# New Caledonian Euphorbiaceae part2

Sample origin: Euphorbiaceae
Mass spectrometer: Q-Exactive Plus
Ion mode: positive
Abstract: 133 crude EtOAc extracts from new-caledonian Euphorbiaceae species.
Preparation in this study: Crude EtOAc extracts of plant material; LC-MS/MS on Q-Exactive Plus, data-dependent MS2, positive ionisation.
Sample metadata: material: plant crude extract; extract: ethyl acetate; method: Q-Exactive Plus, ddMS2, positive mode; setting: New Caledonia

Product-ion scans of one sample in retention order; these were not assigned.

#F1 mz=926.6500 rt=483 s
mz,intensity
925.642,984
926.646,999

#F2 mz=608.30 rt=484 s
mz,intensity
433.241,35
446.210,25
447.216,49
459.216,37
460.225,150
461.232,236
462.237,109
473.235,47
474.240,40
487.250,31
505.217,29
547.271,999
548.274,896
549.278,100
575.266,32
576.271,41
580.304,25
608.295,477

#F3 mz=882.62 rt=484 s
mz,intensity
881.617,999
882.620,926

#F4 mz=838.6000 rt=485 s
mz,intensity
837.589,999
838.593,884

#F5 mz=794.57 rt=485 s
mz,intensity
81.071,6
184.074,7
794.568,999

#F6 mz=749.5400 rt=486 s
mz,intensity
81.071,5
690.374,26
749.540,999

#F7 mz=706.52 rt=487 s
mz,intensity
705.512,999
706.515,969

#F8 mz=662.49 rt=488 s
mz,intensity
63.858,25
662.489,999

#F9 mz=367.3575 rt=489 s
mz,intensity
55.055,316
57.071,999
67.055,355
69.071,897
71.086,832
81.070,840
83.086,834
85.102,475
93.070,354
95.086,833
97.065,263
97.102,598
107.086,284
109.102,453
111.117,237
121.102,410
135.117,436
149.132,302

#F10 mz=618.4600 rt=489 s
mz,intensity
617.460,999
618.463,787

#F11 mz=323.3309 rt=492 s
mz,intensity
55.055,171
57.071,542
67.055,187
69.071,583
71.050,116
71.086,393
81.070,573
83.086,474
85.102,207
95.086,999
96.089,58
97.102,417
99.081,75
109.102,955
111.117,164
123.117,502
137.133,164
151.148,79

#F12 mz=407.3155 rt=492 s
mz,intensity
57.071,46
81.070,49
93.070,201
95.086,54
105.070,54
107.086,374
109.102,58
119.086,45
121.065,107
123.044,36
133.101,490
135.117,227
137.096,44
151.112,41
161.096,470
179.107,999
180.110,62
197.117,76

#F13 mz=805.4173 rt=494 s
mz,intensity
459.217,182
473.233,334
485.234,105
501.227,83
503.244,161
515.245,189
531.239,416
532.246,270
533.255,650
534.259,147
559.235,126
699.392,84
711.389,95
727.385,999
728.389,302
737.368,98
755.380,279
756.386,86

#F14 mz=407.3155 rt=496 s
mz,intensity
57.071,73
69.070,44
81.070,71
93.070,219
95.086,99
105.070,81
107.086,568
109.101,95
119.086,67
121.065,110
121.101,50
123.117,48
133.101,632
134.105,48
135.117,234
161.096,514
179.107,999
180.110,58

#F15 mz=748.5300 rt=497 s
mz,intensity
81.070,10
95.086,9
463.250,34
464.256,12
689.372,9
748.526,999

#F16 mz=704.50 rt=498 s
mz,intensity
419.225,36
420.232,11
704.500,999

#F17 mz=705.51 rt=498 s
mz,intensity
81.070,8
413.266,9
419.227,8
420.230,14
705.508,999

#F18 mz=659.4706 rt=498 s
mz,intensity
375.199,28
376.203,8
659.470,999

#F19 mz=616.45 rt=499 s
mz,intensity
95.086,8
331.173,31
332.176,11
616.447,999

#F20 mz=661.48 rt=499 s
mz,intensity
81.071,7
109.102,8
375.201,11
376.201,13
661.482,999

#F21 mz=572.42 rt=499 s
mz,intensity
287.146,41
288.149,8
572.421,999

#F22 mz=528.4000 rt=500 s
mz,intensity
63.915,26
243.120,30
528.395,999

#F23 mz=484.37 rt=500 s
mz,intensity
199.094,15
484.369,999

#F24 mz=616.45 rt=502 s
mz,intensity
67.055,11
81.071,27
83.086,11
89.060,16
93.071,16
95.086,24
105.070,10
107.086,12
109.102,18
119.086,16
121.101,19
133.102,14
135.117,10
145.102,11
147.117,12
331.173,33
335.221,14
616.449,999

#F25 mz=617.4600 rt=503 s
mz,intensity
67.055,8
69.071,10
81.070,18
83.086,8
93.070,13
95.086,20
105.070,10
107.086,14
109.102,19
119.086,11
121.101,17
135.117,9
145.101,8
147.117,9
159.117,11
173.133,9
331.173,8
617.459,999

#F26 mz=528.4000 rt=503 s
mz,intensity
89.060,17
95.086,8
243.120,29
528.396,999

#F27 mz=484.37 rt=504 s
mz,intensity
71.086,9
89.060,22
95.086,16
484.369,999

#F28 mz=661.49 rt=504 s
mz,intensity
71.086,6
81.071,9
93.070,5
107.086,10
109.102,6
121.102,9
661.486,999

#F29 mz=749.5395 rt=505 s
mz,intensity
58.066,7
81.071,18
85.077,14
93.070,7
95.086,12
107.086,5
109.102,7
121.102,5
133.101,6
141.128,6
145.102,6
531.240,16
671.360,15
749.536,999

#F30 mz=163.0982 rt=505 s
mz,intensity
54.035,899
68.050,38
81.045,762
82.053,35
93.070,28
95.061,107
97.076,37
107.086,71
113.964,106
120.056,43
121.064,97
121.076,66
122.072,999
123.080,70
136.087,418
140.082,51
146.072,43
163.098,964
